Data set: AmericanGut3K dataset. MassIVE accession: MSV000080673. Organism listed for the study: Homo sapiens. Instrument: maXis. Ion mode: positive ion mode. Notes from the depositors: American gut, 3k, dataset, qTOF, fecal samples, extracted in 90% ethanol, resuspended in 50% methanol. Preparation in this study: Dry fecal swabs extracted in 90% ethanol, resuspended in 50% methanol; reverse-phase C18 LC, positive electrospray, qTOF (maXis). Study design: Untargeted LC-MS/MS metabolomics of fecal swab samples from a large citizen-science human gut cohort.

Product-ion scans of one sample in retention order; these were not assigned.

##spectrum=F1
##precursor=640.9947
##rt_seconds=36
# Mass	Height
602.0175	999
559.3147	749
437.9886	484
502.0171	441
180.9718	411
460.9773	411
518.8488	397
188.9175	382
314.3024	367
415.9759	367
433.9753	367
247.9413	352
332.9513	352
404.7986	352
437.1452	352
487.4318	338
571.8080	338
589.0111	338
167.9993	323
543.9617	308
329.2285	294
554.6099	294

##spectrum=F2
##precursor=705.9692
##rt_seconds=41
# Mass	Height
644.0079	999
705.9771	276
448.8394	155
565.2113	151
644.9842	148
602.0278	122
642.4103	108
87.0952	105
645.0234	102
435.9637	99
520.3991	99
227.9951	92
213.9193	79
358.8105	79
288.9384	76
595.7885	76
186.9632	72
550.8337	72
646.0184	72
329.9515	69
418.1628	69
455.9270	69

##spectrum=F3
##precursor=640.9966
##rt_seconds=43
# Mass	Height
641.0033	999
602.0347	491
206.9699	307
456.0015	272
460.8133	272
247.9289	245
342.8064	245
80.9480	237
355.9504	228
619.9584	219
357.1544	202
309.9581	193
514.2057	193
564.7634	193
597.4260	166
577.6446	140

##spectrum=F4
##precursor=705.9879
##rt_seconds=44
# Mass	Height
644.0132	999
645.0149	169
602.0297	107
387.8802	88
664.7729	86
209.9801	78
333.0763	78
454.1788	78
518.0141	78
228.9720	73
231.9511	73
665.1278	70
156.0598	65
83.0239	62
369.0765	62
582.0363	60
588.8496	60
307.8778	57
356.2913	57
564.0338	57
86.9153	55
623.0610	55

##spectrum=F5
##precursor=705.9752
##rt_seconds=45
# Mass	Height
644.0125	999
645.0220	156
705.9802	153
602.0172	95
479.9903	85
650.2199	85
655.9041	85
611.6704	61
618.7636	61
684.8312	61
288.9266	58
394.0217	58
583.0163	58
477.6717	56
519.9921	53
557.5020	53
663.4303	53
86.0961	51
529.9545	49
479.7229	44
599.9663	44
648.7081	41

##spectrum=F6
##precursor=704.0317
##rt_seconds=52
# Mass	Height
644.0098	999
645.0103	312
435.9855	114
158.0539	100
638.8550	100
90.9786	97
323.3365	97
617.9688	97
643.7934	95
87.0957	83
246.9606	81
469.4757	78
321.2055	75
646.0261	75
489.9095	70
538.8431	70
645.9986	70
598.8275	67
602.0025	67
532.7222	64
685.9692	61
517.9955	58

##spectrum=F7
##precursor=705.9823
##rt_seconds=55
# Mass	Height
644.0151	999
705.9855	410
602.0334	182
622.0419	93
368.8242	84
207.9343	82
474.8692	82
601.9691	75
644.9717	65
269.9295	61
480.3999	61
687.9647	61
286.8718	58
413.9919	58
382.9463	56
560.8551	51
612.6060	49
667.7609	49
686.0078	49
319.9179	44
451.9381	44
637.9717	44

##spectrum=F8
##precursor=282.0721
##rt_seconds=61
# Mass	Height
238.0865	999
182.0613	767
210.0591	316
210.0876	222
211.0923	145
211.0599	134
137.9688	131
209.0894	131
149.0294	124
249.8999	118
195.0695	104
182.9844	101
135.1198	91
239.0915	91
119.0841	81
204.0879	77
183.0621	67
258.9107	67
180.0478	64
182.0966	64
212.9011	61
237.0359	57

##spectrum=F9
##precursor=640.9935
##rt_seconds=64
# Mass	Height
640.9974	999
518.0041	612
442.8372	599
232.0823	450
243.0175	450
306.1249	437
450.9920	425
602.0157	387
503.8574	362
546.5802	350
540.9933	325
246.9162	312
300.8616	312
617.1106	312
313.2075	300
484.8007	275
572.7730	250
321.9330	237
306.9931	225
330.7769	225
421.2260	225
579.0610	225

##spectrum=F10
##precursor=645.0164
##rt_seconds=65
# Mass	Height
645.0136	999
102.1193	683
622.0196	284
355.8181	258
454.5395	238
324.0446	232
380.7862	206
602.1417	180
152.8915	155
408.8968	148
386.8576	142
242.9186	135
350.9206	135
372.9123	135
638.9662	116
522.9865	110

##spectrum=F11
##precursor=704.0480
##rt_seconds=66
# Mass	Height
644.0158	999
644.9977	171
80.9475	93
698.6775	71
582.0427	66
685.8899	53
248.9803	48
235.0751	46
412.2963	45
557.9453	45
608.7752	45
520.9564	43
540.0099	41
602.0042	39
643.9412	39
422.7230	37
259.8842	36
267.9446	36
497.9945	34
603.6384	34
252.9146	32
457.9986	32

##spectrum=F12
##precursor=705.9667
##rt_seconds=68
# Mass	Height
644.0118	999
645.0045	175
602.0168	122
363.6940	119
455.9831	82
501.8090	80
316.9354	72
170.9668	66
538.0021	66
593.7313	66
371.9753	61
539.7763	61
502.0259	58
548.7341	58
228.9189	56
330.7656	56
514.7855	56
603.0281	56
274.9391	53
448.7331	53
510.7523	53
573.7615	53

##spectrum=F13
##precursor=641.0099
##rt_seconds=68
# Mass	Height
602.0325	999
641.0039	582
259.9733	569
581.9943	468
464.7626	443
540.0059	417
526.3020	392
591.3546	354
398.8601	316
622.0396	316
353.0070	303
392.8039	303
225.9362	291
371.9724	278
515.8346	240
639.0691	240
563.0126	228
453.9926	215
534.9421	215
597.0062	202

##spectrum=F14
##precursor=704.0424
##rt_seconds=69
# Mass	Height
644.0114	999
602.0176	287
645.0201	287
582.0365	134
86.0947	99
495.2932	89
539.9998	89
83.0220	80
643.8934	77
332.7803	73
389.8196	73
310.9948	67
371.9658	67
648.3636	67
596.8252	61
607.0591	61
639.7169	61
641.0231	61
646.0021	61
424.2333	57
672.8104	57
599.7312	54

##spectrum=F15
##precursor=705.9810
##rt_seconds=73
# Mass	Height
644.0129	999
705.9743	155
348.0567	144
144.9901	104
602.0168	102
353.8968	85
391.9551	85
562.0048	85
583.0327	85
384.4520	79
312.9969	76
609.0121	76
603.0291	73
401.9816	71
482.8183	71
539.9956	71
84.9071	65
222.9058	56
383.7479	56
622.0286	56
642.8029	51
645.0063	48

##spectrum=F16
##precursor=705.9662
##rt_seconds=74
# Mass	Height
644.0089	999
644.9968	139
86.1024	98
646.0305	88
605.4141	86
581.8044	83
602.0168	83
602.0555	77
438.9424	68
622.0062	66
624.3753	66
519.9417	64
645.0485	64
647.0357	64
248.9245	60
638.5850	60
243.9200	58
260.8104	58
290.0236	58
413.2623	58
602.1747	58
520.0295	56

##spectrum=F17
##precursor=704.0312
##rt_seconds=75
# Mass	Height
644.0112	999
302.9362	134
602.0347	131
141.0379	120
645.0193	115
506.8552	85
460.9565	83
599.9637	69
290.9323	64
394.2188	61
312.0809	56
530.7808	56
188.0079	53
244.9173	51
582.0258	51
363.9182	48
492.8819	43

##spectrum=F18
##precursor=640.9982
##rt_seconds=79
# Mass	Height
602.0193	999
329.1808	775
424.9511	714
84.0249	653
559.8657	653
613.9605	591
623.0328	591
495.9529	571
484.7497	530
361.1956	489
573.7782	469
535.9838	448
501.1479	428
489.2096	408
582.0179	408
329.9550	367
570.7375	367
532.8716	347
336.9500	326

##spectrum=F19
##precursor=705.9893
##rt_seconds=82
# Mass	Height
644.0084	999
705.9835	328
645.0220	219
602.0206	203
622.0294	159
578.8315	104
678.8463	88
86.0976	81
444.8514	73
540.0023	73
582.0037	65
643.8286	65
589.7166	62
556.8677	60
486.7041	57
643.0928	47
611.6332	44

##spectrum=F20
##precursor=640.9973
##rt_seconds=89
# Mass	Height
602.0199	999
203.9364	673
430.0630	673
295.0208	652
482.0778	591
440.7469	469
592.9411	448
295.1919	428
626.0831	428
393.9620	408
519.0256	408
270.0322	347

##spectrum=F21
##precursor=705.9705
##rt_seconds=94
# Mass	Height
644.0144	999
705.9771	253
602.0319	142
646.0256	134
625.6982	100
645.0025	97
499.9979	92
449.9269	72
375.9673	70
591.1893	67
637.9702	67
330.7694	64
438.8211	61
619.9667	61
645.4235	61
360.6979	56
582.0086	56
434.9865	53
537.8509	53
542.6313	50
555.9575	50
631.9132	50

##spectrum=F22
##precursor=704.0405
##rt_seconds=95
# Mass	Height
644.0067	999
602.0129	112
616.7777	97
645.0038	97
697.9677	92
475.2403	83
596.5131	80
322.7952	77
296.9352	72
341.2388	72
556.1600	72
505.7249	63
673.1366	63
685.9838	60
506.8712	57
557.8084	57
600.8491	54
603.0174	54
412.9551	52
361.1000	49
637.9685	49
582.0167	46

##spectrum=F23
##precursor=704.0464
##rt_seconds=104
# Mass	Height
644.0114	999
645.0244	108
223.0734	67
602.0231	62
479.0389	59
643.8816	55
536.7480	52
329.9600	50
634.4056	50
351.9660	41
641.7498	41
87.0879	38
315.2020	36
321.2399	36
565.7584	34
380.8531	33
644.5107	33
488.2928	31
540.7856	31
601.5054	31
622.0266	31
486.8401	30

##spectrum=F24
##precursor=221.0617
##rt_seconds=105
# Mass	Height
221.0589	999
186.0875	327
205.1948	102
135.0454	89
93.0687	77
188.9461	75
179.1465	67
135.1032	61
196.9484	59
149.1020	57
95.0789	55
133.1061	51
214.9798	51
167.8575	39
178.9484	35

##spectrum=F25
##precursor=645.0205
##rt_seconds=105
# Mass	Height
645.0137	999
521.9921	262
151.0681	250
573.0232	208
565.9732	184
435.1386	155
499.7738	155
603.0228	155
317.9881	149
460.8216	143
641.0068	143
229.9233	131
449.2697	131
546.9339	131
466.7784	119
556.9581	119
601.9692	107
606.6086	107
624.8495	101
338.8221	95

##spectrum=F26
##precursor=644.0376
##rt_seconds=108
# Mass	Height
640.9897	999
608.1366	587
511.6062	523
574.9294	444
189.0897	428
250.9075	412
519.9825	412
246.9859	396
446.8391	380
641.5146	380
248.9105	365
601.7413	365
641.4838	365
582.0143	349
602.0262	333
477.9878	317
356.8031	285
538.0053	285
619.9622	285

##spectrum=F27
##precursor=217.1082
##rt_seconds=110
# Mass	Height
217.1079	999
153.0226	104
193.1329	97
154.9443	91
209.0348	76
178.0205	73
134.9607	70
194.9416	70
151.1112	64
148.9715	58
170.9823	52

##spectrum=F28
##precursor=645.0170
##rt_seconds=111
# Mass	Height
645.0168	999
348.3337	271
617.8898	225
330.8876	205
385.1205	205
242.9228	198
473.9721	198
392.9522	185
641.5148	185
588.2947	172
117.0990	165
564.4809	165
581.5328	159
246.8224	152
603.0170	152
641.3463	152
398.9779	145
406.7218	139
602.0139	132
498.9738	126
505.8967	119
543.1160	119

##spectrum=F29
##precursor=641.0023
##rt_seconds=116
# Mass	Height
602.0333	999
613.6902	465
317.2891	383
496.9867	383
379.8152	349
323.2070	337
345.2251	337
479.9774	325
339.2258	314
517.9863	302
599.9733	302
403.8119	290
439.3184	267
509.5873	267
280.9556	256
540.8861	256
620.0018	256
553.0887	244
578.9007	244
603.7068	232
616.0210	232
455.9812	221

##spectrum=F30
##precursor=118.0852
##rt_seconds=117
# Mass	Height
118.0862	999
107.5446	72
104.9379	54

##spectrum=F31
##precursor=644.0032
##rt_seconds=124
# Mass	Height
644.0128	999
640.9986	120
424.1360	46
602.0209	46
224.9104	42
570.4202	37
403.9919	35
471.7287	35
418.8550	31
136.0843	29
247.1141	27
393.9866	24
554.8660	24
557.0473	24
344.8138	23
360.8926	23
638.9707	23
309.0443	21
544.8481	20
564.7065	20
355.2294	18
543.0197	18

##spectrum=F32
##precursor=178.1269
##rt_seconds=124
# Mass	Height
119.0494	999
91.0547	414
136.0435	244
150.0566	229
149.0099	200
150.0205	200
152.9904	200
149.0699	192
154.9433	192
136.9300	185
155.9750	178
172.9551	170

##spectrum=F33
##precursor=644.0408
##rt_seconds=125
# Mass	Height
641.0013	999
324.8460	590
331.9588	515
340.2052	500
449.9541	500
445.9593	469
535.2327	469
435.4402	424
418.8449	394
583.1171	394
469.4240	363
533.5140	363
512.6964	333
563.0160	333
584.1504	333
553.7303	318
221.0511	303
602.0198	288
631.8022	288
90.9738	273
542.0089	273
588.7955	257

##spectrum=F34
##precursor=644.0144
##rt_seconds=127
# Mass	Height
644.0099	999
641.0076	121
602.0311	45
520.9308	35
85.0271	33
434.4551	31
306.8901	29
487.0732	29
518.7766	28
433.9957	26
350.9521	25
443.1053	25
472.9539	25
529.9592	22
350.8674	21
469.1317	21
518.9334	21
596.9492	21
271.1497	20
583.7872	20
395.9174	19
540.2693	19

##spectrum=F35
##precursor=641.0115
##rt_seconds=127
# Mass	Height
641.0032	999
602.0266	494
622.0244	350
207.9462	340
271.9350	330
440.1906	330
482.9931	330
213.1730	319
381.1732	309
308.9120	299
379.1671	299
210.9024	278
309.9738	278
326.9159	268
399.0225	268
539.9795	268
263.9270	258
351.9384	258
383.0495	258
592.4472	247
402.8584	237
272.9922	227

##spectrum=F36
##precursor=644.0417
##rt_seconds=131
# Mass	Height
640.9991	999
602.0184	466
641.0499	358
390.8929	333
475.9614	300
379.7955	283
491.8888	275
541.9882	275
507.7731	258
620.6733	258
457.7390	233
474.1124	216
642.0211	216
515.9617	200
227.1722	192
390.1079	192
450.0161	192
325.2496	183
510.9117	183
344.8769	175
641.5090	175
385.2499	166

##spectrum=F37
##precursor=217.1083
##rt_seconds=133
# Mass	Height
217.1051	999
194.9453	225
121.0993	108
187.1265	96
182.0807	85
196.9276	82
105.0530	67
146.1006	67
156.1005	58
132.9379	53

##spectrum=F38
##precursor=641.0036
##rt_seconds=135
# Mass	Height
640.9965	999
540.0148	317
602.0445	317
601.1115	293
453.3510	278
197.1167	262
583.4249	262
497.1125	246
510.7826	246
352.2080	238
498.9322	238
518.7972	230
211.8225	222
602.0096	222
601.8560	206
614.7280	206
254.9742	190
467.9434	182
287.0130	174
372.9556	174
582.0205	174
510.8527	166

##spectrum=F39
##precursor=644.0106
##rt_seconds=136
# Mass	Height
644.0147	999
641.0038	229
498.0307	98
622.0295	84
313.2052	76
542.0266	76
576.8121	72
300.9757	69
464.8975	59
205.9855	57
641.9954	57
641.5099	55
565.2343	53
348.9057	51
391.9745	51
301.8164	49
362.8795	49
399.1844	49
464.8217	49
185.9812	47
303.1859	47
455.9681	47

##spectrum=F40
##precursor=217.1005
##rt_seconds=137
# Mass	Height
152.9534	999
123.0827	966
189.9289	932
164.9640	899
175.9128	866
172.9744	833
130.8907	699
150.9918	666
194.8998	533

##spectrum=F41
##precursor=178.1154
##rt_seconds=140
# Mass	Height
119.0471	999
134.9567	725
155.9726	712
126.9706	479
136.9508	479
128.0602	465
137.0090	452
136.0928	397
117.0697	383
172.9434	356
91.0569	342
136.9242	301

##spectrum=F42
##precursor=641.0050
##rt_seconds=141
# Mass	Height
239.1273	999
130.0489	853
242.7874	770
603.0193	749
640.9992	749
83.0212	666
294.8249	624
392.9640	603
294.9704	583
516.8485	562
208.9038	541
227.9352	541
416.8701	520
558.0762	520
342.9716	458
372.9435	437
614.8178	437
328.8561	416
352.9339	416
513.9481	416
540.8738	416
562.0067	416

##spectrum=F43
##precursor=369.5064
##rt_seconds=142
# Mass	Height
360.0064	999
148.9264	862
270.9873	646
202.8618	627
273.0363	548
367.2507	548
187.1191	529
255.9281	529
348.9977	529
228.9101	509
240.8045	490
328.8815	490
291.9324	470
247.0368	450
290.9692	450
345.1898	431
249.9617	392
367.2771	392
193.1516	372
285.9480	372
180.9282	353
348.8651	353

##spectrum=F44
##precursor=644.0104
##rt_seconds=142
# Mass	Height
644.0119	999
602.0224	181
641.0085	172
641.5073	102
543.0214	100
452.6783	78
150.0594	70
641.5779	70
175.0812	67
587.7862	63
632.6871	63
238.9335	61
559.0187	61
590.1072	61
196.0682	59
319.1985	59
556.3123	59
540.6926	57
642.5007	57
350.9506	52
460.9060	52
541.9979	52

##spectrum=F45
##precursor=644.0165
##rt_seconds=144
# Mass	Height
644.0070	999
602.0099	166
252.9288	103
582.4811	97
289.9425	86
641.5058	86
277.0200	83
330.9070	83
491.9731	83
216.9497	80
519.9418	80
314.9468	72
254.9247	69
536.9390	69
601.8826	69
442.7617	67
565.2040	67
606.9113	67
627.4827	67
364.8005	64
641.0295	64
247.9359	61

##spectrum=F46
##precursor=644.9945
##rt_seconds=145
# Mass	Height
382.8727	999
602.0173	541
185.1173	494
557.1428	470
641.5029	470
517.2190	412
574.8069	412
437.9160	388
294.9413	353
350.0829	353
328.9691	317
642.0139	317
317.9072	306
549.8203	306
302.9973	282
214.9951	270
414.1927	270
467.8140	270
559.7712	270
442.7943	247
519.0203	247
570.8967	247

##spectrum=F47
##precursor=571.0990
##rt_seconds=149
# Mass	Height
301.0726	999
293.0146	183
302.0757	122
279.0923	112
303.0709	49
295.0079	24
294.0170	17
345.0004	17
204.0423	16
235.9812	14
308.9790	12

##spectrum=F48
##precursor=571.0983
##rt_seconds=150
# Mass	Height
301.0733	999
302.0753	170
293.0132	168
303.0742	52
279.0908	48
294.0165	31
295.0079	23
345.0017	14
186.0321	11
226.0269	11
280.0908	10

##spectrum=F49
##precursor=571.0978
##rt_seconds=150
# Mass	Height
301.0725	999
293.0134	224
302.0754	140
279.0929	71
303.0698	52
295.0118	26
345.0020	12
226.0290	11
308.9794	10
294.0148	10

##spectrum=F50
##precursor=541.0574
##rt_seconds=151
# Mass	Height
271.0322	999
156.0110	446
272.0339	119
273.0273	100
157.0126	22
158.0075	22
108.0459	15
116.0277	12
92.0514	10

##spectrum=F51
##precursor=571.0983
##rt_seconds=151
# Mass	Height
301.0734	999
293.0156	184
302.0752	177
303.0711	80
279.0916	30
294.0182	23
295.0099	16

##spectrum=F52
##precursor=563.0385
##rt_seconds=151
# Mass	Height
293.0144	999
294.0170	121
271.0304	112
279.0915	97
295.0131	79
345.0019	66
308.9791	64
156.0102	60
363.0099	43
326.9928	41
309.9774	33
280.0923	32
158.0064	26
204.0469	26
327.9850	22
311.0196	20
186.0341	16
108.0465	15
213.9758	15
425.0148	15
299.0101	15
500.0746	15

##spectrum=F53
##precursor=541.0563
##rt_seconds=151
# Mass	Height
271.0321	999
156.0113	568
272.0351	147
273.0273	84
157.0145	62
158.0068	36
108.0452	20
155.9810	17
92.0491	16
116.0272	13
274.0370	12
270.9823	12

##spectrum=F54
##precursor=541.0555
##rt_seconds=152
# Mass	Height
271.0312	999
156.0118	672
272.0334	171
273.0284	78
157.0141	38
108.0457	34
158.0148	26
270.9874	22
326.9830	16
302.1433	14
185.0112	12
442.4815	11
479.0417	11
116.0243	11
269.1016	11
120.0532	10
363.0031	10

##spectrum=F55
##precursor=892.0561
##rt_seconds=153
# Mass	Height
622.0295	999
271.0305	437
156.0115	239
272.0324	104
558.0081	88
273.0249	72
623.0428	70
116.0302	57
206.9685	57
830.8527	54
231.0533	53
544.1448	53
685.5177	51
784.3239	50
768.6003	48
555.7452	47
273.0748	45
310.8447	45
675.3672	45
679.4589	44
865.3200	44
422.2772	42

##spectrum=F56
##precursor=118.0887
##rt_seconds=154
# Mass	Height
118.0852	999
91.0564	44

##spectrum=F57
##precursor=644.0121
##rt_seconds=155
# Mass	Height
644.0082	999
602.0313	176
640.9943	140
377.9649	92
238.8779	74
499.9866	72
572.1060	72
410.7794	70
547.1142	65
537.4867	61
549.8020	61
582.0257	61
536.0436	56
345.7919	52
479.1021	52
516.9581	52
413.9770	50
493.5637	50
570.0804	50
366.0294	47
527.9734	47
601.9689	47

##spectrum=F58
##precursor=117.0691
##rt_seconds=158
# Mass	Height
115.0532	999
117.0721	904
75.0266	324
74.9346	297
103.0624	230

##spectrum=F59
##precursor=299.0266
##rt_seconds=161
# Mass	Height
299.0284	999
184.0072	484
148.0519	223
149.0566	162
93.0310	120
120.0432	120
281.0649	98
136.0464	93
184.1001	93
231.0499	93
276.8972	90
230.0300	88
209.1185	82
248.9781	82
136.1256	80
116.0248	77
199.0961	77
145.0548	74
163.0417	74
284.1788	72
223.0212	69
239.2382	69

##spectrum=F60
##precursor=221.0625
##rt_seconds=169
# Mass	Height
186.0905	999
185.0822	838
185.9795	563
169.0639	505
107.0605	402
168.0509	402
179.9936	367
205.1743	367
81.0713	345
149.1370	345
184.0723	345
209.0159	321
167.0359	287
205.2011	276
162.9757	253
170.9771	241
139.9659	230
197.9845	195
128.0591	184

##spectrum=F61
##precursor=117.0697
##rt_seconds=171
# Mass	Height
117.0712	999
115.0546	470
105.5398	316

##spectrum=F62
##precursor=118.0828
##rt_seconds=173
# Mass	Height
98.0237	999
91.0517	729
116.0561	621

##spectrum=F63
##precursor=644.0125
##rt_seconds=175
# Mass	Height
644.0078	999
522.5645	127
602.0294	120
640.9830	120
638.0055	107
470.9186	104
448.8960	101
562.0175	101
296.9248	91
430.9626	91
243.9363	88
336.3793	85
264.9140	81
196.0479	78
286.1199	78
364.8102	75
417.8971	75
518.9934	75
608.9853	75
595.4454	72
273.0724	68
284.9681	68
